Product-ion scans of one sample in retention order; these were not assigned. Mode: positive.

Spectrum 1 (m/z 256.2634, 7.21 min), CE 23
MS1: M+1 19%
Mass | Abundance
256.2632 | 10000

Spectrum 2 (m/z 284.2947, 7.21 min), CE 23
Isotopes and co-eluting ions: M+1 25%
Mass | Abundance
284.2946 | 10000

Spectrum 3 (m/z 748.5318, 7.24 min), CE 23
Mass | Abundance
184.0732 | 10000
185.0768 | 2377
359.2580 | 911
186.0775 | 833
390.2761 | 315

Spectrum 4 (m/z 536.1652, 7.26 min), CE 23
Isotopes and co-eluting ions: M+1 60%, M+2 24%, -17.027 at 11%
Mass | Abundance
299.0616 | 10000
415.0365 | 5552
503.1070 | 4019
281.0508 | 3335
167.0556 | 1338
359.0282 | 1313
149.0448 | 1125
519.1404 | 598
239.0950 | 563
223.0639 | 549
221.0844 | 451
297.0832 | 429
344.9772 | 423
341.0182 | 410
536.1647 | 229
416.0378 | 212
283.0303 | 203

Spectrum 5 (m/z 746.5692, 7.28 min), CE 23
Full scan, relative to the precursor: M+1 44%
Mass | Abundance
184.0732 | 10000
746.5689 | 2424

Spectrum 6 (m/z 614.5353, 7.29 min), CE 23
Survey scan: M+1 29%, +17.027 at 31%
Mass | Abundance
425.3617 | 10000
397.3316 | 9639
614.5266 | 8535
133.0858 | 7437
453.3911 | 6284
359.0646 | 5122
356.0724 | 5083
357.0669 | 5034
179.0139 | 4729
526.2442 | 4565
100.9152 | 4309
242.2686 | 4277
413.6727 | 4038
70.0960 | 3962
541.8869 | 3887

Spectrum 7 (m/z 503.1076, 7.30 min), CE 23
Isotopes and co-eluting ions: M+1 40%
Mass | Abundance
299.0617 | 10000
415.0366 | 7930
281.0509 | 3149
167.0554 | 2893
149.0449 | 2886
359.0287 | 2163
503.1078 | 1791
239.0949 | 1227
344.9762 | 1200
221.0843 | 917
341.0190 | 753
73.0467 | 629
489.4164 | 439
416.0357 | 270
91.0572 | 259

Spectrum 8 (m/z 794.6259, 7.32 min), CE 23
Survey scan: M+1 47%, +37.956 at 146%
Mass | Abundance
184.0732 | 10000
735.4929 | 3237
611.5004 | 2140
794.6362 | 1458
653.5409 | 718
146.9817 | 655
86.0964 | 367
589.5182 | 355

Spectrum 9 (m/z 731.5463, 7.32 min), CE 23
Mass | Abundance
184.0731 | 10000
590.5226 | 520

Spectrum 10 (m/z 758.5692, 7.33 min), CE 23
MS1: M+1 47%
Mass | Abundance
184.0732 | 10000
758.5689 | 2305

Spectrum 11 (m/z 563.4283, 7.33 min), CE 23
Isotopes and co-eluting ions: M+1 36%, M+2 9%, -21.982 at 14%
Mass | Abundance
563.4275 | 10000

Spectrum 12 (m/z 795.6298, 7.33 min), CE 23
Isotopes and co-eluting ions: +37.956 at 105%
Mass | Abundance
184.0731 | 10000
736.4963 | 2350
612.5037 | 1428
795.6359 | 1328
185.0769 | 985
146.9817 | 502
86.0964 | 307
590.5224 | 291
611.5010 | 227
735.4935 | 208

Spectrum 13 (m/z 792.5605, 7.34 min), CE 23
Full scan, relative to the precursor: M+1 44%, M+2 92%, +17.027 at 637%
Mass | Abundance
651.5341 | 10000
184.0732 | 7969
607.5565 | 5991
606.5531 | 1682
605.5498 | 847
652.5368 | 309
185.0770 | 202

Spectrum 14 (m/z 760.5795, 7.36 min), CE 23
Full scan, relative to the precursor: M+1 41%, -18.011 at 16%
Mass | Abundance
184.0733 | 10000
185.0770 | 1506
186.0779 | 306
577.5197 | 218

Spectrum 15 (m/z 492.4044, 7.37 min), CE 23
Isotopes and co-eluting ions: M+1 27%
Mass | Abundance
272.7775 | 10000
432.5268 | 8569
127.0141 | 7202

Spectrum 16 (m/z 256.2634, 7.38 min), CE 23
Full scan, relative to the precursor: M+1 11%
Mass | Abundance
256.2633 | 10000

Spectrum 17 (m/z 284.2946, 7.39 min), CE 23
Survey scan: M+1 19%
Mass | Abundance
284.2946 | 10000

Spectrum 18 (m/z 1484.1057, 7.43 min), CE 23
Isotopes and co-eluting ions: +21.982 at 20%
Mass | Abundance
184.0732 | 10000
760.5845 | 5601
761.5879 | 5469
185.0770 | 595

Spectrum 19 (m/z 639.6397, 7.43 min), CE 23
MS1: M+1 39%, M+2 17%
Mass | Abundance
520.5076 | 10000
545.4913 | 8829
229.9786 | 8266
104.1128 | 7384
455.1132 | 7276
88.0264 | 6845
153.9662 | 6590

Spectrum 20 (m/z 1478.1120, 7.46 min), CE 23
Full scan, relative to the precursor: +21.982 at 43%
Mass | Abundance
760.5844 | 10000
184.0732 | 8965
761.5884 | 670
718.5753 | 249

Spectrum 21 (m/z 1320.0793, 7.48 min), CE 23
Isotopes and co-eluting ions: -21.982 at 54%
Mass | Abundance
783.5693 | 10000
782.5657 | 8208
723.4934 | 2883
724.4946 | 2037
599.5007 | 925
600.5061 | 635
784.5799 | 534
782.6550 | 462
328.3570 | 257
146.9815 | 251
700.0371 | 240
605.6102 | 238
351.9300 | 235
955.1749 | 233
184.0737 | 225
275.9788 | 221
137.9751 | 210

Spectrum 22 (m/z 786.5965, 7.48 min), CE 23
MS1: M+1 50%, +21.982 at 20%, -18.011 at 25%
Mass | Abundance
184.0732 | 10000
185.0769 | 1327

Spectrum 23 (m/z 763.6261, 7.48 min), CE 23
Mass | Abundance
184.0732 | 10000
185.0769 | 3472
186.0776 | 2556
187.0813 | 298

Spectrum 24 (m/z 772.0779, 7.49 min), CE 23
Mass | Abundance
184.0732 | 10000
729.4822 | 627

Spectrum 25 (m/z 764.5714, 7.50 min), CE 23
Mass | Abundance
184.0733 | 10000
102.1277 | 6001
185.0769 | 4041
186.0777 | 3962
663.4536 | 1495
187.0811 | 884
607.3916 | 828
623.4982 | 363
85.1011 | 323

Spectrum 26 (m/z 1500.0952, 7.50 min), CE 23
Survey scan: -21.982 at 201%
Mass | Abundance
782.5668 | 10000
723.4930 | 2256
783.5701 | 821
184.0733 | 771
361.2741 | 690
599.5010 | 599
387.2901 | 487
390.2772 | 320
760.5849 | 288
609.5232 | 207

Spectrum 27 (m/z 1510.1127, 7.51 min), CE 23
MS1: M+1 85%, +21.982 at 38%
Mass | Abundance
184.0732 | 10000
760.5844 | 9268
761.5875 | 789
786.6024 | 378
782.5660 | 352
783.5693 | 344
578.5204 | 319
577.5183 | 262

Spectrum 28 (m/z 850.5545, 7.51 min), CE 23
Mass | Abundance
782.5668 | 10000
723.4931 | 2483
599.5007 | 674
783.5701 | 641
207.9985 | 305
146.9818 | 236

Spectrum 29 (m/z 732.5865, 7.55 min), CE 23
Mass | Abundance
184.0732 | 10000

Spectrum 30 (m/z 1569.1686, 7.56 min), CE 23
Mass | Abundance
786.6002 | 10000
184.0733 | 9028
787.6030 | 727
782.5674 | 498
800.6151 | 396
808.5811 | 285
198.0888 | 206

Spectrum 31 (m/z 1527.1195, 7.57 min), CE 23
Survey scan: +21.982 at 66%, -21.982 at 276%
Mass | Abundance
184.0732 | 10000
786.6000 | 9624
787.6041 | 695
782.5648 | 306
760.5850 | 268
808.5831 | 236
766.5342 | 217

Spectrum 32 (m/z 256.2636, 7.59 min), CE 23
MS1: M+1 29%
Mass | Abundance
256.2632 | 10000

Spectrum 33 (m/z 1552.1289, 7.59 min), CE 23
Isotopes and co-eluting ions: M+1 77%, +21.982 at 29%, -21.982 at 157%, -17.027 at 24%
Mass | Abundance
808.5821 | 10000
184.0733 | 2783
749.5089 | 2410
760.5852 | 1281
809.5851 | 947
625.5167 | 664
782.5675 | 487
786.6015 | 412
783.5702 | 392
784.5771 | 218
787.6033 | 202
761.5906 | 201

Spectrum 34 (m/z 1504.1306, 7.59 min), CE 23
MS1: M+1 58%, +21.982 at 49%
Mass | Abundance
184.0732 | 10000
760.5856 | 9082
786.6003 | 1313
766.5370 | 552
761.5884 | 469
808.5793 | 327
718.5728 | 232
809.5914 | 218

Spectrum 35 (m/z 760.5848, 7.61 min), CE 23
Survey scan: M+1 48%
Mass | Abundance
184.0731 | 10000
760.5847 | 2485

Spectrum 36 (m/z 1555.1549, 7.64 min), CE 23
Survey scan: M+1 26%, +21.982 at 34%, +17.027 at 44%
Mass | Abundance
184.0732 | 10000
786.5997 | 4875
787.6033 | 4683
812.5174 | 1549
808.5830 | 1072
788.5173 | 894
810.5953 | 726
790.5344 | 695
809.5860 | 593
782.5681 | 444
185.0766 | 427
749.5065 | 314
813.5204 | 308
791.5383 | 297
811.6009 | 294
766.5352 | 289
627.5318 | 242
760.5833 | 229
625.5156 | 222
750.5144 | 213

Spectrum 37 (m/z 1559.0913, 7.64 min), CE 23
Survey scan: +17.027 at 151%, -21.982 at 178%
Mass | Abundance
790.5349 | 10000
791.5378 | 8413
184.0733 | 2834
747.4924 | 1823
808.5809 | 1771
627.5342 | 1663
628.5377 | 1516
809.5846 | 1399
649.5164 | 1377
164.0083 | 1364
748.4958 | 1204
650.5198 | 1132
812.5168 | 1115
813.5219 | 916
814.5311 | 718
815.5363 | 671
792.5393 | 579
749.5062 | 570
766.5374 | 448
786.6008 | 447
651.5322 | 365
788.5164 | 362
789.5224 | 303
750.5114 | 273
341.3047 | 248
625.5168 | 247
788.6058 | 221
810.5931 | 217
767.5396 | 216
782.5671 | 213

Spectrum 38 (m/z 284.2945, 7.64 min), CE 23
Mass | Abundance
284.2946 | 10000

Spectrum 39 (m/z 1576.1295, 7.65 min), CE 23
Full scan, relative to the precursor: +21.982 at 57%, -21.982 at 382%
Mass | Abundance
808.5818 | 10000
749.5086 | 2737
184.0732 | 2391
809.5845 | 1378
625.5169 | 730
832.5824 | 589
786.6007 | 576
782.5672 | 403
750.5104 | 370
787.6038 | 341
812.5159 | 294
1576.1130 | 278
788.6090 | 251
790.5345 | 251
810.5910 | 218
649.5151 | 208

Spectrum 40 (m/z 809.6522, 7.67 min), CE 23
Mass | Abundance
184.0732 | 10000
750.5121 | 3955
626.5193 | 2388
146.9817 | 825
86.0964 | 450
749.5086 | 427
604.5383 | 405
625.5164 | 377

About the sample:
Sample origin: Homo sapiens
MS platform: Thermo Orbitrap Exploris 240
Preparation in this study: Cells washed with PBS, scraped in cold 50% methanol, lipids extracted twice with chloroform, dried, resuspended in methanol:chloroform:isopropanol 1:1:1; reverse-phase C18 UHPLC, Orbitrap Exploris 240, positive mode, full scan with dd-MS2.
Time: 48 hours post infection
Strain: HFF-hTERT fibroblasts
Treatment: HCMV infection (TB40/E-GFP)
Material: cultured fibroblast cells
Sample: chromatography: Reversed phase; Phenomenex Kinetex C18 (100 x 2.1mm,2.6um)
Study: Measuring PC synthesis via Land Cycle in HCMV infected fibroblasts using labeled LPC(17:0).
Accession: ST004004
